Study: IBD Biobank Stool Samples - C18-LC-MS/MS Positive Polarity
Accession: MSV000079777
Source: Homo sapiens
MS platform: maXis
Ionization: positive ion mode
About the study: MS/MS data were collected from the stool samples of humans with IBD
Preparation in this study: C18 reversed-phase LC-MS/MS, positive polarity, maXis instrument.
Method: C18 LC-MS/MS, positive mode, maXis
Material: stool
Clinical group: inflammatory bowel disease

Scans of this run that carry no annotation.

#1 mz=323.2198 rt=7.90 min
{"peakList": {"95.0756": 47, "97.0536": 21, "97.0879": 22, "101.0471": 28, "107.0735": 70, "109.0875": 30, "110.0928": 21, "111.0696": 20, "111.1048": 21, "121.0862": 63, "125.0836": 38, "130.9878": 18, "135.1023": 44, "137.1148": 20, "139.0950": 39, "149.1152": 65, "153.1105": 19, "163.1277": 34, "167.1249": 27, "169.1374": 17, "177.1421": 56, "191.1582": 56, "201.1439": 23, "247.2129": 100, "265.2213": 44, "266.2242": 25, "321.1966": 41, "323.2161": 50}}

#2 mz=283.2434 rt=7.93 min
{"peakList": {"91.0477": 23, "93.0627": 40, "95.0791": 49, "97.0574": 42, "97.0950": 24, "101.0525": 14, "107.0782": 96, "109.0935": 50, "111.0728": 55, "111.1096": 12, "121.0922": 91, "123.1086": 29, "125.0871": 36, "135.1067": 100, "136.1113": 13, "137.1196": 14, "139.1014": 38, "149.1214": 79, "150.1254": 14, "153.1161": 43, "163.1359": 56, "164.1382": 12, "167.1300": 33, "177.1504": 32, "181.1437": 16, "191.1642": 16, "195.1593": 13, "247.2254": 15}}

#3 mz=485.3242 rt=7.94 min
{"peakList": {"109.0946": 4, "123.1051": 9, "133.0948": 4, "137.0869": 4, "149.0816": 5, "149.1228": 8, "151.0978": 4, "155.9966": 4, "171.1306": 4, "179.1346": 4, "193.0696": 4, "195.1632": 4, "221.1731": 4, "229.0489": 4, "266.2778": 4, "289.1413": 4, "321.2584": 10, "321.3147": 5, "337.2413": 4, "339.2025": 4, "343.2358": 4, "351.2063": 4, "377.1744": 4, "384.2875": 4, "435.2828": 4, "483.3014": 14, "483.5184": 5, "485.3241": 100}}

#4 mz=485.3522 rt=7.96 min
{"peakList": {"97.0972": 5, "145.1005": 9, "151.1507": 4, "152.9964": 5, "155.0110": 5, "163.1135": 5, "163.1592": 5, "165.0920": 5, "166.0844": 4, "174.0733": 5, "186.0369": 4, "187.1528": 4, "207.0979": 5, "230.1587": 5, "235.2436": 4, "286.9826": 5, "290.0652": 4, "299.2261": 5, "321.1964": 6, "327.2264": 8, "334.0499": 5, "393.3206": 5, "401.1607": 5, "440.2032": 6, "482.2232": 5, "483.3420": 6, "483.4068": 5, "485.3517": 100}}

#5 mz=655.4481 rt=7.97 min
{"peakList": {"206.1322": 7, "253.0858": 10, "271.0766": 8, "275.0772": 8, "287.0852": 9, "311.0799": 7, "317.2047": 12, "321.2346": 22, "335.1700": 14, "336.1629": 8, "337.1779": 83, "338.1819": 21, "338.6533": 7, "339.1773": 15, "339.2110": 9, "353.1730": 39, "354.1789": 13, "355.1877": 100, "355.2653": 7, "356.1894": 23, "357.1991": 13, "359.2097": 9, "371.1825": 80, "372.1816": 25, "373.1882": 24, "374.1832": 8, "653.4198": 7, "655.4402": 12}}

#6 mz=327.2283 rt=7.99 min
{"peakList": {"97.1005": 10, "110.9247": 9, "111.1174": 11, "115.9568": 8, "125.1366": 12, "125.9830": 10, "148.9880": 9, "168.1939": 9, "173.1590": 8, "186.2238": 19, "189.1075": 9, "195.0801": 9, "197.1260": 12, "201.1608": 9, "203.1776": 12, "206.1949": 8, "207.0435": 8, "209.0706": 9, "213.1689": 9, "247.2497": 10, "283.2408": 9, "284.1749": 10, "285.2784": 8, "310.3063": 9, "321.2110": 17, "323.1470": 8, "325.2137": 13, "327.2307": 100}}

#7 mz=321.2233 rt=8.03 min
{"peakList": {"84.8896": 6, "109.0918": 6, "111.0779": 7, "120.0813": 7, "127.0468": 7, "135.1114": 7, "137.0488": 10, "139.0325": 7, "139.1122": 9, "145.0957": 8, "147.1098": 13, "149.1223": 7, "159.1078": 8, "161.1179": 6, "165.0830": 7, "169.0988": 9, "171.1111": 6, "177.1588": 10, "195.0919": 6, "199.1103": 7, "204.1710": 8, "217.1489": 8, "257.1286": 6, "275.2114": 7, "285.0081": 6, "287.2193": 9, "297.7342": 6, "321.2236": 100}}

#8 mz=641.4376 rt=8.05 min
{"peakList": {"299.2413": 11, "321.2218": 7, "343.2030": 100, "344.2082": 20, "345.2160": 5}}

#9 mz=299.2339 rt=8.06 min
{"peakList": {"91.0460": 11, "95.0769": 42, "105.0609": 14, "107.0766": 27, "109.0918": 43, "111.1061": 7, "119.0755": 17, "121.0892": 13, "123.1056": 39, "133.0891": 28, "135.1046": 13, "137.1208": 13, "141.1151": 100, "142.1181": 11, "147.1036": 21, "149.1200": 9, "151.1343": 13, "161.1189": 23, "163.1335": 10, "169.1437": 23, "170.1467": 7, "175.1331": 11, "183.1587": 11, "189.1458": 8, "235.2214": 16, "245.2035": 21, "253.2305": 24, "263.2143": 8}}

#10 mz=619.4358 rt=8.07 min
{"peakList": {"321.2152": 100, "321.7993": 5, "322.2160": 60, "323.2173": 6}}

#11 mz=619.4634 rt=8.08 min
{"peakList": {"321.2298": 100, "321.8139": 5, "322.2307": 64, "323.2325": 6}}

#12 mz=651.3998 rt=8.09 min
{"peakList": {"353.1621": 33, "354.1647": 9, "369.1727": 8, "371.1721": 100, "372.1744": 21, "373.1730": 10, "651.3992": 11}}

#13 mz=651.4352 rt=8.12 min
{"peakList": {"353.1815": 33, "354.1848": 7, "355.1832": 5, "369.1937": 7, "371.1926": 100, "372.1952": 22, "373.1940": 9, "651.4349": 11}}

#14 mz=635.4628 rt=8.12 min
{"peakList": {"173.0827": 6, "281.2562": 5, "283.2645": 4, "299.2603": 7, "300.2630": 4, "321.2416": 10, "336.1256": 4, "337.1069": 12, "337.2113": 72, "338.2150": 16, "339.2067": 5, "355.2188": 100, "356.2220": 28, "359.2102": 6, "373.2287": 37, "374.2312": 12, "396.2496": 5, "635.4600": 33}}

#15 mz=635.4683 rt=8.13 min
{"peakList": {"228.0665": 4, "231.1478": 4, "299.2630": 9, "321.2473": 18, "322.2498": 5, "335.1327": 5, "335.2219": 6, "337.1106": 12, "337.2147": 68, "338.2151": 17, "339.2210": 6, "339.3003": 4, "355.2228": 100, "355.2797": 6, "356.2261": 23, "357.2218": 7, "373.2337": 34, "374.2382": 9, "623.5472": 4, "635.4642": 27}}

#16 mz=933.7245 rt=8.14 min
{"peakList": {"337.2109": 10, "355.2230": 19, "373.2329": 9, "635.4683": 100, "636.4709": 38, "637.4755": 8}}

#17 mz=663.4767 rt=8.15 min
{"peakList": {"120.0815": 1, "136.0936": 1, "167.0702": 1, "177.1164": 2, "321.2455": 10, "322.2464": 3, "343.2285": 2, "362.2894": 1, "363.1806": 2, "363.2529": 1, "363.2929": 3, "364.2942": 1, "365.1432": 5, "365.2187": 1, "365.3023": 1, "366.1440": 3, "367.2893": 12, "368.2916": 2, "380.2039": 2, "381.1887": 2, "383.1851": 1, "481.2701": 2, "597.2065": 1, "620.8846": 1, "643.4338": 1, "647.4360": 2, "661.6472": 1, "663.4787": 100}}

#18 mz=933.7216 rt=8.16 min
{"peakList": {"337.2107": 11, "355.2217": 20, "356.2230": 5, "373.2319": 9, "635.4669": 100, "636.4694": 40, "637.4726": 9}}

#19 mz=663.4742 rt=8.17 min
{"peakList": {"173.0262": 2, "251.0444": 2, "283.0687": 2, "283.2593": 3, "321.2439": 7, "337.2828": 3, "339.2925": 3, "340.2535": 3, "343.2351": 4, "361.2702": 3, "363.2090": 2, "363.2907": 10, "365.1413": 15, "366.1455": 4, "367.1503": 2, "367.2034": 3, "367.2895": 11, "368.2932": 3, "371.1961": 2, "373.2310": 3, "380.2072": 5, "382.1955": 3, "383.1811": 4, "451.3809": 2, "515.1039": 2, "552.5560": 2, "643.4301": 3, "663.4761": 100}}

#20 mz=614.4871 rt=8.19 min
{"peakList": {"133.0872": 7, "141.1289": 11, "177.1123": 5, "245.2282": 7, "253.2532": 8, "263.2378": 7, "281.2477": 25, "299.2597": 83, "300.2637": 17, "316.2845": 4, "321.2417": 100, "337.2071": 15, "355.2170": 14, "373.2286": 5}}

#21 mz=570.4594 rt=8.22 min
{"peakList": {"114.0941": 11, "119.0904": 10, "121.1054": 10, "133.0870": 100, "141.1344": 11, "177.1118": 62, "178.1157": 10, "184.0369": 9, "195.1216": 23, "204.0862": 20, "221.1355": 12, "239.1511": 11, "269.2223": 12, "287.1460": 18, "299.2762": 11, "321.2398": 18, "327.1341": 9, "327.2036": 20, "348.1776": 9, "355.2165": 11, "371.2286": 41, "372.2370": 13, "383.2614": 9, "427.9981": 12, "435.3410": 9, "480.3872": 9, "537.2568": 9, "567.4547": 9}}

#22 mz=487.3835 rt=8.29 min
{"peakList": {"105.0719": 1, "123.1249": 1, "131.0955": 1, "157.9329": 1, "165.1352": 1, "168.0395": 1, "173.0181": 1, "179.1503": 1, "183.1207": 1, "197.2107": 1, "216.1525": 1, "227.1069": 1, "252.0352": 1, "258.2105": 1, "272.1445": 1, "290.1836": 1, "300.2767": 1, "305.1686": 2, "320.2494": 1, "337.2213": 3, "338.2222": 2, "340.7366": 1, "355.2307": 5, "356.2273": 1, "364.1540": 1, "373.2414": 4, "485.3766": 4, "487.3830": 100}}

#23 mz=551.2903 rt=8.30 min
{"peakList": {"321.2598": 3, "322.2615": 3, "337.2295": 2, "408.2453": 2, "423.2740": 2, "449.2537": 3, "450.2587": 2, "451.2687": 10, "452.2728": 3, "463.2340": 4, "464.2357": 3, "479.2651": 2, "482.3529": 2, "495.2980": 10, "496.2992": 5, "505.2802": 2, "507.2567": 4, "508.2766": 5, "522.2875": 4, "523.2925": 40, "524.2972": 17, "524.3604": 2, "525.2966": 3, "527.1985": 2, "534.2765": 2, "535.2556": 2, "536.2634": 7, "551.2908": 100}}

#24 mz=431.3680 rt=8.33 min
{"peakList": {"109.1066": 7, "151.0813": 100, "152.0838": 12, "165.1000": 6, "177.0969": 4, "189.1361": 6, "191.1138": 8, "193.1320": 5, "205.1313": 6, "217.1328": 9, "221.1263": 7, "321.2492": 6, "371.1982": 17, "372.1975": 4, "431.3716": 5}}

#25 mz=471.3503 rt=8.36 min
{"peakList": {"82.0821": 10, "106.0795": 14, "119.0874": 9, "135.1183": 10, "152.0729": 9, "156.0152": 9, "165.0713": 12, "173.1486": 9, "178.0611": 10, "179.1476": 9, "186.1507": 10, "197.1458": 12, "219.1691": 9, "295.1740": 10, "330.1213": 9, "335.2260": 9, "349.1539": 9, "355.2231": 11, "357.2416": 14, "357.3280": 10, "362.0781": 11, "367.1566": 9, "373.2359": 11, "398.1602": 9, "413.1931": 10, "416.8498": 9, "451.2150": 10, "471.3507": 100}}

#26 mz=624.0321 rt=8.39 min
{"peakList": {"477.9886": 6, "540.0046": 12, "558.0159": 4, "622.0293": 100}}

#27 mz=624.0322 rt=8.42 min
{"peakList": {"477.9873": 5, "540.0049": 14, "558.0150": 6, "622.0289": 100}}

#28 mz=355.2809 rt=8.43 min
{"peakList": {"46.9490": 6, "101.0394": 5, "119.0826": 7, "131.0874": 5, "135.1185": 5, "137.0613": 6, "144.1105": 6, "147.1190": 7, "149.1354": 6, "155.9606": 5, "157.0174": 5, "161.1330": 11, "175.1473": 6, "180.1012": 6, "188.0838": 5, "190.1092": 7, "193.0641": 5, "201.1629": 8, "215.0244": 5, "215.1877": 9, "237.0551": 7, "237.1744": 5, "252.8918": 5, "263.2372": 6, "267.0403": 5, "278.9217": 6, "290.2180": 5, "355.2821": 100}}

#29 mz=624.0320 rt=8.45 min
{"peakList": {"477.9879": 5, "540.0057": 12, "558.0162": 4, "622.0296": 100}}

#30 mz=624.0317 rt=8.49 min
{"peakList": {"477.9884": 5, "540.0052": 12, "558.0154": 4, "622.0294": 100}}

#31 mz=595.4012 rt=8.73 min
{"peakList": {"139.1359": 5, "157.9978": 5, "170.0006": 5, "178.0874": 5, "185.9228": 5, "209.1251": 6, "215.0215": 5, "254.9963": 5, "257.2250": 5, "268.1165": 6, "269.0808": 5, "281.1105": 7, "283.1311": 11, "301.1479": 14, "316.2082": 5, "317.1786": 100, "318.1806": 20, "319.1631": 11, "319.2176": 6, "321.2487": 6, "323.2491": 6, "325.1653": 5, "335.1882": 75, "336.1910": 13, "337.1916": 5, "384.0421": 5, "582.3934": 5, "595.3957": 8}}

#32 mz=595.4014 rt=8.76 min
{"peakList": {"115.9652": 7, "159.0940": 6, "167.0434": 6, "171.0388": 6, "177.0358": 6, "183.0285": 6, "197.1119": 6, "220.1111": 6, "229.0472": 6, "247.0245": 6, "283.1316": 15, "284.1378": 6, "299.1371": 6, "301.1416": 6, "301.1952": 7, "309.1929": 6, "317.1780": 100, "318.1796": 26, "335.1884": 34, "335.2570": 6, "336.1903": 15, "344.1660": 6, "438.3174": 7, "495.1744": 6, "566.2401": 6, "592.2636": 7, "593.3984": 7, "595.4086": 6}}

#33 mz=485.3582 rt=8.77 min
{"peakList": {"92.1241": 7, "96.0611": 6, "117.0939": 5, "123.1175": 6, "135.1161": 9, "149.0922": 8, "161.0153": 5, "174.9921": 5, "191.0734": 7, "191.1834": 6, "201.1877": 5, "207.1807": 5, "209.1250": 5, "243.1906": 5, "257.2281": 5, "263.1339": 6, "271.1748": 6, "305.2045": 5, "317.1735": 8, "335.1897": 7, "362.6664": 5, "458.5546": 5, "464.3890": 7, "482.3726": 8, "482.3840": 12, "483.3110": 8, "483.3439": 11, "485.3584": 100}}

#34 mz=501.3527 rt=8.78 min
{"peakList": {"50.0748": 13, "97.0123": 9, "121.1004": 13, "122.0582": 9, "129.1055": 11, "155.0110": 20, "158.9612": 9, "160.1186": 9, "161.1313": 14, "163.0039": 10, "176.0876": 10, "194.0399": 9, "225.0398": 9, "226.1355": 11, "230.1556": 9, "243.1348": 9, "253.1458": 10, "265.1725": 9, "273.1842": 12, "274.1815": 15, "282.0275": 9, "299.0546": 9, "303.2214": 9, "333.1544": 17, "340.3241": 16, "375.2476": 9, "499.3481": 13, "501.3536": 100}}

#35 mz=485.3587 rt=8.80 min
{"peakList": {"98.0764": 4, "111.0796": 4, "121.0677": 5, "122.0714": 6, "158.1128": 5, "162.0205": 4, "163.1411": 4, "177.9999": 4, "184.0358": 5, "188.1165": 7, "189.1621": 5, "191.0916": 4, "211.1075": 4, "221.1447": 5, "240.7788": 5, "311.2951": 4, "317.1783": 7, "321.2869": 4, "335.1914": 4, "337.1597": 4, "387.0905": 5, "425.2248": 5, "446.9618": 5, "465.3872": 6, "482.3655": 5, "482.8016": 4, "483.3344": 4, "485.3587": 100}}

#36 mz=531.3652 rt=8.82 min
{"peakList": {"143.0886": 16, "147.0026": 15, "160.0773": 14, "164.1353": 15, "189.0063": 14, "197.1864": 19, "205.1552": 15, "207.0520": 14, "207.1750": 25, "213.1630": 15, "222.1953": 15, "231.0975": 14, "231.1731": 14, "237.0244": 14, "277.1430": 16, "279.1552": 26, "281.1705": 36, "284.1581": 14, "290.0487": 14, "291.1907": 18, "302.1426": 16, "306.2126": 14, "338.1934": 14, "404.3350": 14, "406.3023": 15, "486.0916": 14, "529.3459": 21, "531.3645": 100}}

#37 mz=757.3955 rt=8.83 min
{"peakList": {"104.8795": 5, "123.0816": 5, "135.1185": 4, "140.0637": 5, "167.0315": 5, "168.0573": 4, "197.0869": 5, "251.0984": 6, "295.1147": 5, "336.9554": 5, "338.1569": 5, "339.1387": 16, "340.0383": 4, "340.1502": 9, "340.2436": 4, "353.1620": 6, "357.1522": 16, "441.2453": 9, "442.2485": 6, "476.2594": 5, "476.3028": 5, "488.8214": 5, "545.3690": 5, "547.3291": 6, "585.2441": 8, "640.2226": 4, "729.8620": 5, "757.3979": 100}}

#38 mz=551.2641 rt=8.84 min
{"peakList": {"119.0823": 7, "123.1200": 7, "131.0695": 16, "151.1209": 7, "155.0089": 10, "161.0986": 8, "249.1944": 7, "265.9500": 8, "274.1586": 9, "299.1328": 14, "317.1724": 14, "323.1931": 18, "337.1707": 7, "405.3213": 7, "408.2297": 9, "429.2884": 8, "435.1999": 10, "448.2235": 12, "451.2456": 12, "463.2195": 8, "508.2566": 8, "509.2539": 20, "523.2660": 15, "524.2760": 9, "548.2335": 9, "549.3361": 11, "549.3722": 9, "551.2620": 100}}

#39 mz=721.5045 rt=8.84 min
{"peakList": {"127.0405": 6, "133.0883": 7, "137.1339": 6, "167.1463": 6, "168.0702": 7, "183.1228": 8, "213.1224": 12, "218.1223": 6, "247.1777": 7, "268.1784": 6, "317.1772": 16, "335.1480": 7, "352.9734": 7, "361.2333": 6, "365.3440": 6, "373.2164": 7, "375.2484": 8, "379.1227": 7, "390.2216": 6, "470.2574": 6, "483.0747": 6, "509.3361": 6, "527.0823": 6, "534.1611": 8, "537.1882": 6, "572.5346": 6, "642.1100": 6, "721.5048": 100}}

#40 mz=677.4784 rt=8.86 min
{"peakList": {"146.0691": 3, "149.0948": 2, "157.1172": 4, "175.1500": 3, "186.0096": 3, "211.0354": 3, "216.1043": 2, "238.0601": 3, "239.1040": 3, "307.2432": 2, "308.2928": 3, "317.1814": 4, "320.0209": 3, "323.2554": 7, "345.2411": 3, "347.1718": 2, "371.2377": 3, "375.3124": 3, "379.2776": 2, "384.1086": 3, "461.3003": 2, "483.2300": 2, "498.1385": 2, "558.3316": 3, "607.3652": 4, "624.9200": 3, "641.2493": 3, "677.4781": 100}}

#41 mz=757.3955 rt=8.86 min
{"peakList": {"125.0566": 8, "127.0405": 8, "131.0006": 9, "133.0847": 12, "140.0700": 16, "147.0774": 9, "167.0308": 28, "173.1329": 11, "192.8047": 11, "194.1235": 8, "211.0960": 8, "213.0151": 10, "245.0698": 9, "305.2048": 8, "323.1941": 14, "339.1463": 27, "357.1494": 31, "375.2469": 8, "427.2296": 13, "441.2440": 18, "499.2127": 9, "503.2625": 10, "561.2993": 8, "604.2731": 10, "620.3073": 9, "626.4066": 10, "755.4479": 16, "757.3975": 100}}

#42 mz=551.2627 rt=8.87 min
{"peakList": {"67.9762": 5, "119.0900": 10, "124.9943": 5, "131.0699": 10, "142.0278": 5, "155.0114": 10, "159.1168": 5, "185.1539": 5, "259.0007": 5, "273.1131": 5, "301.1398": 7, "306.1223": 6, "311.2100": 5, "315.1855": 5, "323.1943": 7, "409.2425": 5, "421.1902": 8, "436.1109": 5, "447.2563": 5, "449.3354": 6, "452.3618": 6, "463.2108": 8, "509.2552": 14, "510.2458": 5, "523.2725": 10, "524.2703": 7, "525.2951": 6, "551.2644": 100}}

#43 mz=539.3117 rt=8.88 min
{"peakList": {"95.0838": 9, "115.0382": 8, "121.0984": 8, "145.0866": 28, "155.0100": 11, "159.1026": 8, "193.0228": 8, "202.8746": 8, "203.0190": 8, "209.0545": 20, "230.1634": 9, "273.1797": 8, "277.2204": 16, "278.2219": 9, "281.0793": 9, "285.1762": 9, "321.2382": 13, "336.1351": 8, "353.2514": 9, "357.2729": 12, "427.3551": 8, "441.3689": 11, "443.3386": 9, "466.2831": 12, "482.2845": 18, "483.2999": 12, "537.2897": 9, "539.3116": 100}}

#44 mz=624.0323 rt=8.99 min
{"peakList": {"477.9882": 5, "540.0050": 15, "558.0150": 6, "622.0294": 100}}

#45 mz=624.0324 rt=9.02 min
{"peakList": {"477.9883": 6, "540.0056": 13, "558.0166": 5, "622.0297": 100}}

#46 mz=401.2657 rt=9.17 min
{"peakList": {"113.0598": 14, "113.9641": 14, "115.9637": 33, "115.9816": 10, "117.9617": 11, "121.0662": 12, "123.0309": 13, "125.0188": 12, "131.9752": 10, "147.1143": 15, "149.1327": 10, "175.1106": 11, "177.0122": 9, "195.1718": 9, "204.9766": 10, "205.0264": 9, "245.9325": 9, "265.1274": 9, "285.0267": 11, "296.9378": 10, "331.9631": 10, "332.9394": 11, "351.9534": 11, "381.3477": 10, "390.2885": 11, "395.9693": 12, "399.3807": 13, "401.2653": 100}}

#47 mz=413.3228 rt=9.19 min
{"peakList": {"107.0849": 6, "109.0988": 4, "121.1020": 8, "124.9410": 4, "133.1030": 5, "135.1163": 12, "148.1199": 5, "149.1482": 4, "150.0672": 4, "158.0404": 5, "159.1199": 4, "160.0760": 4, "171.1170": 4, "172.1170": 4, "173.1294": 4, "205.0036": 4, "213.1632": 4, "215.0071": 4, "217.1932": 5, "252.2760": 4, "277.7612": 5, "310.2049": 4, "313.2019": 5, "314.1982": 4, "351.2354": 5, "372.1920": 4, "411.3664": 12, "413.3221": 100}}

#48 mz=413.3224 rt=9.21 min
{"peakList": {"58.9571": 4, "85.0828": 4, "95.0876": 7, "97.0652": 5, "109.0983": 5, "116.9800": 4, "125.1277": 5, "147.1151": 7, "150.1353": 4, "151.0714": 4, "161.1315": 7, "165.0876": 4, "187.1091": 4, "201.1620": 4, "223.0020": 5, "278.1422": 4, "287.1245": 5, "298.2509": 4, "301.1358": 6, "308.1357": 6, "311.1882": 6, "311.2734": 5, "327.2326": 7, "333.1859": 4, "343.2973": 4, "358.0894": 4, "394.3514": 4, "413.3212": 100}}

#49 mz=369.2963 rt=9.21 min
{"peakList": {"95.0857": 8, "113.0936": 8, "124.0826": 9, "131.0074": 8, "131.0825": 8, "161.9803": 9, "167.0692": 9, "174.9895": 8, "181.1029": 8, "183.0394": 7, "200.9933": 8, "207.1751": 8, "213.0063": 9, "230.0291": 8, "241.9554": 7, "269.1917": 8, "281.1771": 8, "286.1082": 9, "293.1802": 12, "299.1888": 7, "311.2524": 7, "317.1966": 9, "327.2308": 12, "328.2336": 8, "339.2251": 8, "341.0691": 8, "353.9611": 8, "369.2956": 100}}

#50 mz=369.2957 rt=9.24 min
{"peakList": {"91.0512": 8, "100.9755": 9, "111.0440": 8, "125.0076": 10, "143.0862": 8, "147.1183": 8, "149.1311": 7, "165.1120": 11, "173.9969": 8, "181.1109": 8, "191.0037": 8, "197.0589": 8, "205.0490": 8, "239.0700": 8, "271.8430": 8, "294.1746": 9, "299.1868": 12, "300.1918": 9, "308.1600": 10, "311.1861": 17, "313.2025": 9, "317.1990": 11, "327.2307": 18, "335.2025": 9, "344.1743": 9, "346.2462": 8, "367.3069": 8, "369.2961": 100}}

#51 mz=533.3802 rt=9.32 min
{"peakList": {"135.1184": 4, "275.9619": 4, "281.1706": 6, "310.2083": 6, "312.1930": 4, "343.2237": 4, "359.2978": 5, "420.2260": 4, "421.2392": 6, "422.2464": 5, "422.2892": 4, "435.2466": 10, "436.2606": 7, "437.2668": 22, "449.2313": 9, "450.2777": 7, "463.2467": 18, "464.2504": 5, "465.2960": 7, "479.2603": 5, "494.2505": 5, "494.2809": 4, "508.2416": 10, "509.2893": 100, "510.2858": 6, "521.2513": 9, "522.2577": 16, "533.3805": 12}}
